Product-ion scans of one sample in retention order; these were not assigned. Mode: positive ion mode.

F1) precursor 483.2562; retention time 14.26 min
483.2614 100
481.2735 46
481.2364 39
123.0420 29
211.0944 29
267.1153 27
181.0827 22
295.1546 20
307.1592 20
95.0511 18
480.2573 18
101.0749 18
164.1181 17
355.1770 16
165.0827 15
311.1137 14
173.0804 14
237.1044 14
181.1344 13
183.1704 13
206.0876 13
237.0854 13
268.8976 13
297.1252 13
423.2198 13
449.8412 13
197.0781 12
221.1180 12
165.0508 12
207.0662 11
236.1036 11
137.0583 11
226.9481 11
252.1263 11
103.0155 11
177.1263 11

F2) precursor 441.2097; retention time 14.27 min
123.0422 100
441.2148 90
439.2260 85
137.0588 40
221.1160 30
253.1044 28
123.0783 26
167.0689 26
209.0767 25
409.2086 25
295.1562 24
122.0342 20
281.1329 20
379.2130 20
80.0219 19
177.1286 19
165.0537 18
175.0492 18
299.1508 18
205.1911 17
137.0229 17
199.0252 16
163.0703 15
183.0582 15
256.1311 15
308.1673 15
335.1962 15
153.0877 14
121.0636 14
216.1033 14
237.0539 14
311.1389 14
197.0300 13
336.1120 13
231.0142 13
151.0647 12

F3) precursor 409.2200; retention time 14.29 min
409.2158 100
407.2046 65
351.1787 25
407.2833 25
350.1802 24
295.1510 23
407.1651 19
292.1589 17
210.0789 16
223.1395 13
335.1763 13
237.1429 13
237.0820 12
207.0995 12
323.1846 12
177.0849 11
299.1535 11
349.1727 11
371.9799 11
166.0976 11
170.0607 11
275.1650 11
293.1382 10
349.2494 10
367.1783 10
235.1145 10
265.1089 9
319.1814 9
222.1208 9
279.1259 9
280.0993 9
294.1505 9
190.0390 9
363.2420 9
213.0860 8
307.1535 8

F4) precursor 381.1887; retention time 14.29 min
381.1831 100
137.0574 40
177.0923 36
195.0980 35
233.1577 33
379.2050 29
130.9778 23
321.1367 22
209.0815 22
179.1082 19
181.0765 19
295.1583 19
193.0839 18
255.1284 18
319.1872 18
99.0823 17
213.1115 17
265.1099 17
277.1773 17
338.3445 17
334.1700 17
207.0995 16
238.1167 16
81.0694 14
148.0462 14
252.0921 14
193.1150 14
235.1321 14
320.1313 14
359.1962 14
301.1024 13
183.0667 13
210.0846 13
237.1104 13
379.1738 13
263.1982 12

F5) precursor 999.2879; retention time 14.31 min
371.1022 100
445.1184 51
372.1021 46
355.0693 43
359.0284 39
299.0606 34
285.0109 27
429.0856 26
281.0506 25
356.0721 23
446.1186 23
503.1096 21
357.0654 18
267.0050 15
373.0980 15
282.0484 15
360.0262 13
223.0628 13
301.0554 12
431.0881 12
300.0582 12
341.0185 11
297.0815 11
286.0081 11
283.0468 10
239.0933 10
225.0439 10
447.1241 8
430.0848 7
224.0672 7
250.9662 6
207.0343 6
266.0220 6
358.0662 6
149.0436 5
268.0009 5

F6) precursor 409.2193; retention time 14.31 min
409.2173 100
407.2021 60
221.1132 31
123.0428 28
233.1514 21
407.1645 21
407.2736 21
179.1034 15
295.1572 15
237.1478 12
350.2844 11
195.9900 11
193.1242 10
229.0753 10
281.0997 10
306.1732 10
309.1138 10
350.2022 10
407.3186 10
238.1204 10
349.1557 10
211.0960 10
213.0751 10
333.1266 10
165.0855 9
293.1343 9
388.9651 9
237.1138 9
279.1190 9
352.1786 8
223.0722 8
263.1245 8
181.0808 8
291.1176 8
349.2195 8
406.2976 8

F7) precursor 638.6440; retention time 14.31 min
638.6497 100
268.2613 27
619.6232 21
635.1570 20
383.4046 17
250.2484 17
620.6285 17
252.2709 16
449.2563 15
197.0843 14
270.2799 14
207.1007 14
335.1609 13
618.6077 13
327.1583 12
636.6486 11
249.1620 11
123.1159 11
164.1170 11
209.0825 11
255.1642 11
283.0869 11
300.2896 11
205.1046 10
237.2364 10
270.3079 9
309.2006 9
81.0696 9
384.1788 9
636.4711 9
85.1004 9
183.0648 9
635.4406 9
182.0909 8
355.3909 8
367.1717 8

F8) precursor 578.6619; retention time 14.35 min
578.6610 100
575.4339 6
298.3436 5
232.9950 4
193.0824 4
278.1494 4
356.2090 4
326.3896 4
235.0941 4
275.1615 3
277.1342 3
442.2259 3
436.3525 3
285.1339 3
251.1234 3
287.1461 3
169.0382 3
334.1722 3
351.1836 3
407.2556 3
126.0598 3
305.2409 3
307.1990 3
351.2070 3
361.2393 3
124.0889 3
280.0652 3
309.1807 3
138.0648 3
233.1520 3
421.1589 3

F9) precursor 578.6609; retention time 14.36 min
578.6580 100
165.0538 4
281.0997 4
326.3811 4
441.2217 3
576.3114 3
111.0033 3
559.3619 3
310.1395 3
282.1552 3
389.2346 2
562.5972 2
211.0891 2
219.1092 2
223.0667 2
321.1400 2
512.7780 2
124.0458 2
576.1753 2
111.0814 2
548.0635 2
430.3319 2
502.4212 2
575.2802 2
237.1509 2
262.1559 2
327.1590 2
382.1925 2
323.1209 2
217.1177 2
559.3066 2
179.0663 2
225.2203 2
279.1620 2
295.1128 2
324.2904 2

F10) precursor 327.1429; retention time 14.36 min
327.1454 100
325.1251 38
325.1664 37
211.0971 28
137.0562 24
123.0433 24
157.0900 23
191.0661 23
136.0488 22
121.0646 21
239.1246 21
249.1427 20
164.0775 19
111.0475 18
197.0915 18
168.0340 18
155.0673 17
93.0302 16
127.0264 16
197.1142 16
233.1060 16
255.1156 16
83.0160 16
306.1227 16
125.0225 15
291.2271 15
158.9684 14
253.9028 14
281.1403 14
325.3000 14
217.1236 13
100.0743 12
218.8871 12
287.9139 12
181.0770 11
261.8907 11

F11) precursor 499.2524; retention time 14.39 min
499.2545 100
497.2405 71
237.1161 44
137.0588 39
139.0747 39
165.0505 28
123.0413 23
428.1955 22
293.1705 22
339.1959 21
369.1874 18
496.2538 18
497.3156 18
238.1089 17
195.0963 16
318.7939 16
137.0907 14
164.0787 14
198.1231 14
253.0766 14
463.0459 13
153.0555 13
183.0598 13
197.0781 13
251.1309 13
253.1150 13
163.0728 13
206.1258 13
261.1457 13
263.1585 13
329.1537 13
337.1823 13
439.9715 13
320.7698 12
354.2075 12
357.1447 12

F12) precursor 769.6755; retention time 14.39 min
769.6763 100
179.0004 70
194.9968 69
197.0087 43
229.0040 28
158.0695 22
164.9868 21
297.1325 21
323.1466 20
210.9933 18
198.0164 17
216.9965 17
171.0361 17
180.9816 17
191.0708 16
198.9934 16
356.1817 16
767.6486 16
183.9779 15
520.5190 15
97.0993 15
196.1071 15
250.2630 14
379.2235 14
175.0001 13
81.0272 13
237.1033 13
731.3348 13
124.0831 13
229.9952 13
163.1467 12
767.3444 12
137.9206 11
222.0632 11
302.2959 11
324.3030 11

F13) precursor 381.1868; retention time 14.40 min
379.1731 100
137.0586 87
209.0731 80
179.0683 77
293.1358 76
211.0976 68
121.0605 58
195.0959 58
263.1952 50
379.2520 50
249.1109 46
123.0407 43
165.0670 40
379.2196 39
319.1501 37
192.0707 36
93.0711 35
194.0903 35
252.0571 35
109.0272 34
215.1347 34
229.0817 34
308.1447 33
335.1061 33
181.0849 31
321.1416 31
323.1490 31
237.1130 30
291.1698 30
177.0818 29
223.0905 29
229.1209 29
254.1129 28
365.3124 28
138.0621 27
179.1004 27

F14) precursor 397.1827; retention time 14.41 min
397.1794 100
395.1972 48
209.0760 40
123.0417 39
137.0519 29
237.1099 25
395.2441 25
165.0511 24
191.1042 24
379.3145 21
321.1588 21
207.0993 20
321.2735 20
239.0929 19
307.1205 18
354.9961 17
195.1078 17
167.0639 15
395.3404 15
223.0942 15
281.1331 15
336.1546 14
283.1505 14
157.0876 13
335.1862 13
256.0877 13
268.1285 13
279.1581 13
129.0524 13
166.0577 13
233.9877 13
251.0887 13
333.2056 13
163.0732 12
180.0788 12
295.1436 12

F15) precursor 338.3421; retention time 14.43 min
338.3443 100
209.0733 25
169.0505 24
128.1059 23
321.3119 20
191.0683 18
234.1596 16
111.1200 15
336.1178 15
221.1112 15
85.0741 14
209.1152 14
279.1626 14
180.0955 13
336.2353 13
131.0856 13
137.0539 13
193.0886 13
237.1157 13
253.1384 13
135.1117 12
184.1666 12
318.2432 12
165.0914 11
123.1208 11
235.1386 10
336.2609 9
308.1841 9
271.1199 7
142.1198 6
181.0415 6
169.0835 4

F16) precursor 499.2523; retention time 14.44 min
497.2414 100
499.2538 93
181.0831 32
237.1191 28
123.0412 23
496.2626 22
195.0995 22
311.1432 20
137.0960 20
139.0751 19
353.1908 19
409.2200 19
372.9766 16
112.0822 16
123.0848 16
335.1486 16
373.9441 14
331.1860 14
415.0103 14
188.0540 14
137.0700 13
235.2430 13
369.2360 13
431.1815 13
255.1101 12
337.0723 12
177.0949 11
369.1958 11
485.9758 11
203.0963 11
111.0791 11
237.8638 11
293.1654 11
355.1802 11
101.0672 10
123.0229 10

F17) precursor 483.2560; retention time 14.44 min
481.2437 100
124.0451 45
353.1938 38
123.0420 37
209.0774 35
149.0555 33
223.0950 33
251.1301 33
137.0567 32
293.1366 28
235.1324 27
481.1966 25
185.0756 21
351.2177 21
225.0798 20
107.0503 20
135.0347 18
253.1014 18
406.2400 18
177.0885 17
403.9612 17
320.7259 17
238.0743 16
268.1393 16
177.1270 16
195.1191 15
236.1336 15
344.1803 15
347.1093 15
127.0902 15
309.0406 15
97.0619 14
429.2647 14
137.0944 14
252.1270 14
284.2652 14

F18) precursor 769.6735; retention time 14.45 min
769.6768 100
178.9994 54
194.9974 45
229.0024 41
210.9918 30
180.0037 28
197.0114 27
165.9878 25
195.9933 25
164.9840 24
213.0039 22
251.1250 22
766.7120 22
110.0780 22
176.9851 22
267.0906 21
216.0237 20
767.5861 20
221.1161 18
303.0325 18
214.1605 17
487.2782 17
133.0126 16
345.1740 15
427.2018 15
449.1728 15
767.6237 15
199.0214 15
282.1367 15
108.0574 14
297.1358 14
395.1614 14
452.2870 14
98.0843 14
136.1198 14
193.9783 14

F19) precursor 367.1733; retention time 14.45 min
237.1130 100
123.0416 82
365.1880 70
181.0857 66
365.2070 66
365.2574 54
279.1234 39
295.1499 36
197.0795 34
253.1005 33
136.0890 30
163.0005 30
303.1901 28
111.0046 26
309.1590 25
124.0445 24
163.0782 24
179.0707 23
95.0453 22
164.0852 22
339.1451 22
139.0385 22
194.0874 22
265.1126 21
99.0801 21
124.0858 21
158.9748 21
193.1175 20
221.0846 20
195.0635 20
235.1660 20
279.1669 20
235.1331 19
309.1978 19
138.0618 18
193.0822 18

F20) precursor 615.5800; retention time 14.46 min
615.5776 100
237.1077 8
329.1613 8
179.0728 7
613.3087 7
613.5375 7
612.5991 6
123.0405 5
205.0399 5
229.1775 5
576.4995 5
223.0956 4
155.0666 4
369.1469 4
576.4137 4
455.2070 4
311.1300 4
196.0615 3
325.1617 3
514.9658 3
255.1249 3
495.2134 3
297.1644 3
479.2074 3
136.0786 3
575.4170 3
80.9813 3
124.0445 3
365.1657 3
367.1848 3
595.4774 3
327.1608 3
363.2792 3
194.0927 3
581.1406 3
165.0494 3

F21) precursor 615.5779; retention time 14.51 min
615.5837 100
184.0647 13
612.5623 12
123.0427 11
557.4568 11
613.3345 11
251.1344 9
253.1446 9
297.1353 8
312.1202 8
612.2989 8
291.1988 7
311.1510 7
310.1656 7
111.0066 7
203.0653 7
179.0666 7
217.0136 6
279.1527 6
418.8512 6
76.0379 6
242.1922 6
369.1530 6
555.3567 6
122.0347 5
237.0616 5
391.9716 5
512.2290 5
587.4286 5
158.9587 5
197.0761 5
223.0925 5
348.1481 5
546.3671 5
227.0807 5
265.1093 5

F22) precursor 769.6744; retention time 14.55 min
179.0026 100
210.9906 57
158.9662 54
194.9976 50
226.9514 46
213.0068 38
767.6690 34
197.9748 32
216.9204 28
530.2586 28
238.9098 27
700.6906 25
362.9409 24
185.9497 23
423.1966 23
450.2978 22
178.9800 21
765.5344 21
321.1737 20
180.9845 20
366.1901 20
568.8173 20
327.1516 19
143.0420 19
197.0180 18
232.9096 18
183.0023 18
307.9803 18
496.8152 18
766.2325 18
223.9994 17
423.2643 17
200.9541 17
115.9660 16
146.9796 16
164.9804 16

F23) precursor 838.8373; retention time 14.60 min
226.9485 100
430.9169 44
566.8861 38
158.9645 34
498.9069 27
90.9758 23
634.8732 23
702.8674 22
362.9424 21
804.5106 13
808.0049 13
835.6986 12
125.0932 11
200.9582 11
567.1401 10
159.9624 10
184.8890 9
184.0816 9
458.8423 9
816.8747 9
322.9135 9
133.0827 8
294.9334 8
589.3112 8
655.8976 8
80.9517 8
241.0076 8
720.4424 8
235.9685 8
400.8141 8
594.8257 8
274.2688 8
372.1127 8
437.8485 8
570.8303 8
777.1575 8

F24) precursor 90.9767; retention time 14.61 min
88.0041 100
89.0020 45
79.9966 11
83.9960 8
78.9974 8
84.9450 3

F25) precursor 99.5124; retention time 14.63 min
97.0092 100
88.0038 51
98.0082 43
89.0028 23
79.0006 15
79.9968 6
83.9987 4
93.0015 2
93.8603 2

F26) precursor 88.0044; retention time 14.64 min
88.0047 100
86.0058 39
77.0019 36
85.0055 19
80.9414 15
82.0525 14
85.9531 12
86.0526 7
81.9335 5

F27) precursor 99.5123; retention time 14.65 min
97.0099 100
88.0038 90
98.0076 50
89.0022 31
78.9983 22
87.0031 10
96.0091 10
79.9976 7
88.0242 5
93.0002 5
83.9967 4
77.9988 3
82.9964 2
84.9936 2
91.0079 2

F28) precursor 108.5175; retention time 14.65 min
87.0041 100
86.0066 43
96.0089 42
97.0083 34
98.0130 26
88.0048 25
95.0107 22
77.9984 19
85.0060 12
77.0018 10
106.0145 9
82.9966 8
90.9850 5
78.8951 5
80.9404 3
88.1001 3
98.9492 3

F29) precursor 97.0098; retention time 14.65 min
97.0092 100
88.0042 73
87.0024 10
95.0103 9
85.0060 6
79.0020 6
93.0039 5
82.9976 5
90.0051 5
94.0124 5
85.9302 4

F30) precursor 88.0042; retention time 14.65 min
85.0071 100
88.0061 78
74.9967 70
86.0040 64
77.0015 44
78.9992 34
77.9977 33
80.9396 25
84.0006 21
85.9299 16

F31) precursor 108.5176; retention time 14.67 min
87.0037 100
77.9988 48
86.0052 43
96.0093 37
98.0138 35
88.0045 17
97.0094 16
95.0117 13
85.0073 9
89.0042 9
106.0149 8
77.0005 8
99.9481 7
82.9975 7
83.9967 6
79.9863 4
81.0927 4
91.0008 4
81.9988 4
90.9502 4
104.9962 4
97.9528 3
89.0441 3

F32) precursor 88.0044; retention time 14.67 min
86.0070 100
88.0043 74
85.0059 61
78.0001 53
77.0012 38
84.0025 34
82.9947 17
84.9449 11
85.0251 10

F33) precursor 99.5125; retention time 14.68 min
97.0094 100
87.0043 61
88.0057 47
98.0064 35
96.0098 24
78.9994 23
77.9986 13
89.0021 8
79.0178 7
97.0307 6
90.9482 5
83.9967 4
90.0032 4
91.0063 3
84.9925 3
95.9672 3

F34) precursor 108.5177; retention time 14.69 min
87.0040 100
96.0089 35
86.0064 29
77.9992 23
98.0131 18
95.0114 14
77.0028 7
99.9468 4
100.0128 4
106.0160 3
99.0131 3
88.9511 3
82.9988 3
84.0037 3
105.0053 3
93.0088 2
90.9511 2
80.9393 2
101.8902 2
82.0139 2

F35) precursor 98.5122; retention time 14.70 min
87.0036 100
97.0097 71
96.0090 71
88.0042 40
77.9991 36
78.9997 14
82.9955 10
77.0027 4
89.0011 3
83.9985 3
92.9496 3

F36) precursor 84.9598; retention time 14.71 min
84.9593 100
80.9953 5

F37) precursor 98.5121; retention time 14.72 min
87.0040 100
96.0091 71
97.0100 29
77.9974 18
88.0043 16
86.0064 8
79.0168 3
89.0022 3
76.9990 3
92.0963 3
79.0920 2
88.0226 2

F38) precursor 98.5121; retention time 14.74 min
96.0096 100
87.0044 81
77.9982 21
88.0035 18
97.0106 13
86.0079 8
78.9973 6
82.9960 5
77.0052 4
90.9501 4
93.0038 4
93.8823 2
83.9969 2

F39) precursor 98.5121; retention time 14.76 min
87.0041 100
96.0099 48
82.9967 11
77.9974 10
88.0046 7
97.0082 7
95.0104 3
78.9981 3
88.0221 3

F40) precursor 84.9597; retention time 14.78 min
84.9602 100

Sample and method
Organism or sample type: Citrus sinensis
MS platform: maXis 4G
Preparation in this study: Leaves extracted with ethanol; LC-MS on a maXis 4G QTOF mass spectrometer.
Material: leaf
Extract: ethanol
Method: maXis 4G LC-MS
Dataset: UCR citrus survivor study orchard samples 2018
